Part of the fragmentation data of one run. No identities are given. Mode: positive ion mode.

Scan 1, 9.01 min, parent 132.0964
86.096 | 317 / 90.506 | 121 / 99.513 | 109 / 100.844 | 38 / 132.100 | 999

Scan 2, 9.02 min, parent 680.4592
103.080 | 42 / 157.122 | 76 / 190.899 | 206 / 226.880 | 55 / 251.057 | 56 / 322.210 | 66 / 327.080 | 182 / 343.919 | 51 / 383.135 | 196 / 384.152 | 48 / 408.777 | 53 / 411.243 | 59 / 425.146 | 31 / 439.200 | 237 / 440.208 | 109 / 484.694 | 28 / 495.261 | 524 / 496.269 | 71 / 497.264 | 31 / 498.286 | 31 / 510.887 | 49 / 515.007 | 46 / 517.063 | 50 / 551.324 | 142 / 551.356 | 118 / 552.327 | 102 / 575.289 | 33 / 607.387 | 400 / 608.402 | 136 / 637.408 | 26 / 663.344 | 36 / 663.454 | 999 / 664.457 | 441 / 665.458 | 213 / 676.085 | 26 / 677.490 | 32

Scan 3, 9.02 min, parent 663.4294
226.955 | 99 / 247.967 | 131 / 251.039 | 106 / 265.963 | 108 / 283.048 | 166 / 284.808 | 66 / 294.944 | 124 / 324.121 | 83 / 327.075 | 151 / 328.080 | 201 / 383.146 | 444 / 384.143 | 84 / 434.868 | 84 / 439.200 | 788 / 439.267 | 151 / 440.201 | 187 / 452.724 | 161 / 495.263 | 999 / 496.277 | 374 / 497.278 | 76 / 497.368 | 128 / 498.053 | 108 / 530.898 | 113 / 551.329 | 657 / 552.021 | 98 / 552.339 | 532 / 605.585 | 43 / 606.450 | 78 / 607.383 | 732 / 608.389 | 187 / 609.407 | 78 / 611.402 | 71 / 625.482 | 104 / 626.724 | 101 / 645.597 | 99 / 661.502 | 68

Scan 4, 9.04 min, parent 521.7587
90.051 | 185 / 107.992 | 55 / 168.920 | 231 / 190.901 | 999 / 191.898 | 154 / 198.865 | 256 / 206.912 | 219 / 208.912 | 611 / 209.912 | 222 / 219.007 | 154 / 225.061 | 191 / 252.116 | 247 / 288.832 | 234 / 354.998 | 151 / 355.201 | 77 / 372.989 | 234 / 376.439 | 302 / 440.796 | 99 / 459.736 | 170 / 462.151 | 324 / 492.745 | 123 / 493.693 | 108 / 503.757 | 55 / 519.458 | 136

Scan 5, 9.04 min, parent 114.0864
96.047 | 109 / 114.089 | 999

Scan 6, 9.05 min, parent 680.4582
117.089 | 132 / 162.907 | 79 / 185.945 | 84 / 190.898 | 110 / 198.860 | 74 / 204.183 | 72 / 208.914 | 151 / 327.076 | 51 / 341.121 | 79 / 343.776 | 76 / 344.769 | 66 / 382.812 | 63 / 383.159 | 78 / 384.141 | 52 / 384.730 | 62 / 393.966 | 48 / 412.682 | 71 / 439.204 | 203 / 440.204 | 198 / 441.312 | 83 / 444.162 | 74 / 495.170 | 108 / 495.277 | 154 / 496.272 | 113 / 547.347 | 107 / 551.315 | 155 / 553.343 | 115 / 587.398 | 82 / 607.338 | 61 / 607.387 | 290 / 607.459 | 71 / 608.397 | 46 / 663.320 | 46 / 663.448 | 999 / 664.448 | 262 / 665.471 | 104

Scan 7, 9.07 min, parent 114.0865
113.068 | 207 / 114.066 | 172 / 114.091 | 999

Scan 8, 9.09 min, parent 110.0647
83.809 | 46 / 99.510 | 543 / 108.517 | 999

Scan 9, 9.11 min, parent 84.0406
84.044 | 999

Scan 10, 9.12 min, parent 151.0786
106.066 | 885 / 133.069 | 999

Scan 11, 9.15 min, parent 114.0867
110.016 | 999

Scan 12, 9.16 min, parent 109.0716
99.510 | 254 / 109.074 | 999

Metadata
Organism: Homo sapiens
Acquired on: maXis
Extract: ethanol-water 1:1
Clinical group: healthy
Material: facial skin swab
Method: C18 reverse phase, ESI positive, maXis
Study: Shiseido skin samples
Accession: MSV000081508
